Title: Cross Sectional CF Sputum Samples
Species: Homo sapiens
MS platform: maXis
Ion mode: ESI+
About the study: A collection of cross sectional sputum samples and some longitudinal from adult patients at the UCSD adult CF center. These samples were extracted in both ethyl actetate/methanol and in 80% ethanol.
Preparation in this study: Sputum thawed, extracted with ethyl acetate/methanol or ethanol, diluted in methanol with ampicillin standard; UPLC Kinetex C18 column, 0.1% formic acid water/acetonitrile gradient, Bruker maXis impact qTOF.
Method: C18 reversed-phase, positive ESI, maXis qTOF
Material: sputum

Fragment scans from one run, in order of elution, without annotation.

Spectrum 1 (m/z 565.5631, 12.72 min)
strong (>30%): 310.3039 281.2859 282.2740 327.3254
medium (5-30%): 311.3073 299.3100 283.2722 284.2838 464.5313 563.5896 254.2774 253.8297 82.0582 309.3178 158.9518 206.8844 329.2497 228.9433 228.2233 128.0891 271.2847 90.9618

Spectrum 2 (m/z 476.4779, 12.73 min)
strong (>30%): 476.4782 256.2556
medium (5-30%): 256.3169 147.0429 295.8867 417.3352 287.9828 190.0119 312.2858 109.0820 209.9812 460.4385 464.1913 152.1614 224.8616 82.9250 291.0373 298.1479 123.0300 186.1811 329.9066 393.4031

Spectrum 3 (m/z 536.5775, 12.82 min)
strong (>30%): 536.5742 282.2701
medium (5-30%): 284.2875 534.5541 299.3001 281.2873 285.2909 270.3029 206.8847
weak (<5%): 199.1267 83.0682 534.6047 272.2537 185.1953 256.2572 268.2946 134.9910 197.2180 249.2614 65.0889 270.2696 60.0116

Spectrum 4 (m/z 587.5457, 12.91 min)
strong (>30%): 587.5459
medium (5-30%): 272.9618 175.1118 282.2658 314.0619 363.2789 111.0656 227.1865 325.1785 189.1548 573.2955 206.8783 324.2543 80.9272 219.9959 160.0245 393.8521 257.1754 297.2693 358.8819 435.8592
weak (<5%): 217.9954

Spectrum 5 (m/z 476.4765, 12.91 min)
strong (>30%): 476.4749 228.2204 256.2536 216.9148 466.1628 93.0518 176.0609 309.2818 125.0426 161.0951 133.0732 164.0635 298.3019
medium (5-30%): 134.0037 200.1851 268.2560 103.0561 329.6713 337.1780 83.0625 411.1522 86.0408

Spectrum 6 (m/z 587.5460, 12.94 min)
strong (>30%): 587.5452
medium (5-30%): 216.9110 197.8799
weak (<5%): 585.5558 195.1127 443.0527 264.2341 255.2270 532.4279 158.9627 226.9394 304.2997 585.6224 123.1006 200.9427 309.2649 375.1396 441.2761 299.2955 158.0041 239.9833 306.2726

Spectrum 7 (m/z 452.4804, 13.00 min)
strong (>30%): 452.4786
medium (5-30%): 201.1947 326.3313 102.0759 184.8897 200.1946 90.9581 147.9993 374.2051 176.0502 145.9170 270.2990 340.2671 103.9870 311.3490 385.1750 228.2343 256.2570 311.1596 438.2253 298.1381 257.2463

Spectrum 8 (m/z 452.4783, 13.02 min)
strong (>30%): 452.4799
medium (5-30%): 200.1904 186.1243 208.0471 221.1745 166.1458 211.0486 314.1683 97.0822 229.2323 302.0223 80.9256 103.9869 141.1107 318.9432 424.2965 193.0301 228.2234 256.2508 134.9886 187.0285 352.3375

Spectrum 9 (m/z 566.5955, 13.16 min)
strong (>30%): 310.3034 282.2729
medium (5-30%): 226.9422 327.3336 328.3426 281.2883 564.6564 254.2725 283.2708 464.5186 85.0608 144.0617 481.5081 299.3486 284.2865 300.3004 385.1787 214.9803 134.9840 337.9606 103.9870 551.5974
